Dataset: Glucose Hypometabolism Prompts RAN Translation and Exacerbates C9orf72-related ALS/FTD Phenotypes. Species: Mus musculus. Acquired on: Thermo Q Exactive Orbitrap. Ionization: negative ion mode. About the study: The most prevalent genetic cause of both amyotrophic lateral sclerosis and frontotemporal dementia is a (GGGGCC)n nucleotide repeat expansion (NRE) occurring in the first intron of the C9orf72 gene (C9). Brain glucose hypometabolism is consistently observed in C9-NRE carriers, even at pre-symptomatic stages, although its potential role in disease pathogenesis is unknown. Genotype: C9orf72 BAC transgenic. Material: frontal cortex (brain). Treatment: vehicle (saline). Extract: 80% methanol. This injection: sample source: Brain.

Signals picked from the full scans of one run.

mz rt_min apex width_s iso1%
496.088 11.03 1.8e5 11 -
431.091 11.03 1.4e5 17 -
364.035 11.03 4.2e4 6 -
404.053 11.03 3.6e4 12 -
133.052 11.03 3.4e4 20 -
244.059 11.03 3.4e4 12 -
214.783 11.03 3.2e4 6 -
173.957 11.03 2.9e4 16 -
288.066 11.05 1.0e5 12 -
125.900 11.05 1.0e5 17 -
344.032 11.05 6.4e4 10 -
127.897 11.05 6.3e4 59 -
142.917 11.05 5.1e4 13 -
333.049 11.05 4.8e4 12 -
205.071 11.05 3.5e4 20 -
332.044 11.05 3.3e4 8 -
232.924 11.05 3.3e4 8 -
511.124 11.05 3.1e4 6 -
347.025 11.05 3.0e4 12 -
302.055 11.05 2.9e4 10 -
240.969 11.05 2.7e4 5 -
152.046 11.05 2.2e4 13 -
389.996 11.05 1.9e4 7 -
123.902 11.07 2.8e5 16 -
498.104 11.07 1.8e5 12 20
76.521 11.07 1.5e5 12 -
140.919 11.07 4.4e4 14 -
367.989 11.07 4.3e4 10 -
516.114 11.07 4.1e4 8 -
154.051 11.07 4.0e4 46 -
256.991 11.07 3.7e4 14 -
132.982 11.07 3.2e4 10 -
169.062 11.07 3.1e4 26 -
92.975 11.07 2.7e4 8 -
189.077 11.07 2.3e4 6 -
386.015 11.07 2.1e4 8 -
99.006 11.09 1.9e5 19 -
796.226 11.09 1.0e5 12 39
159.066 11.09 7.9e4 54 -
254.078 11.09 3.9e4 11 -
818.207 11.09 3.2e4 8 -
185.057 11.09 3.0e4 11 -
324.093 11.09 3.0e4 7 -
140.046 11.09 2.4e4 20 -
306.217 11.11 1.5e5 12 -
306.105 11.11 7.9e4 13 -
304.061 11.11 4.7e4 24 -
942.224 11.11 4.4e4 8 -
273.092 11.11 4.3e4 8 -
112.015 11.11 4.3e4 16 -
193.014 11.11 4.3e4 24 -
307.098 11.11 3.6e4 7 -
410.050 11.11 3.1e4 8 -
113.061 11.11 3.0e4 24 -
100.985 11.11 2.4e4 6 -
635.142 11.13 2.8e5 12 31
305.939 11.13 1.1e5 8 -
368.065 11.13 5.8e4 6 -
356.059 11.13 3.1e4 7 -
137.003 11.13 2.7e4 17 -
239.140 11.13 2.5e4 16 -
211.001 11.15 1.6e5 15 -
481.100 11.15 1.2e5 8 -
74.025 11.15 9.5e4 11 -
151.051 11.15 5.6e4 52 -
212.998 11.15 5.3e4 9 -
657.124 11.15 4.7e4 15 -
166.054 11.15 4.0e4 16 -
301.034 11.15 3.4e4 6 -
119.069 11.15 2.4e4 18 -
475.111 11.17 1.2e5 9 -
163.040 11.17 5.1e4 67 -
265.020 11.17 4.4e4 7 -
356.975 11.19 2.5e5 7 -
355.979 11.19 6.3e4 6 -
141.030 11.19 5.4e4 54 -
493.108 11.19 4.8e4 7 -
320.062 11.21 2.1e5 12 -
238.020 11.21 1.4e5 20 -
376.040 11.21 1.0e5 17 -
278.002 11.21 8.4e4 21 -
280.103 11.21 7.7e4 12 -
188.056 11.21 7.2e4 9 -
374.053 11.21 6.6e4 12 -
244.013 11.21 6.6e4 8 -
382.062 11.21 5.8e4 14 -
329.112 11.23 2.0e5 11 -
175.049 11.23 1.3e5 17 -
337.062 11.23 9.9e4 11 -
317.057 11.23 8.5e4 9 -
128.040 11.23 8.4e4 7 -
254.998 11.23 6.9e4 7 -
331.046 11.23 5.6e4 9 -
490.094 11.23 5.2e4 7 -
296.942 11.23 3.8e4 17 -
330.063 11.25 2.6e5 8 -
293.099 11.25 2.1e5 9 -
122.025 11.25 1.9e5 21 -
146.289 11.25 1.4e5 7 -
127.003 11.25 1.3e5 37 -
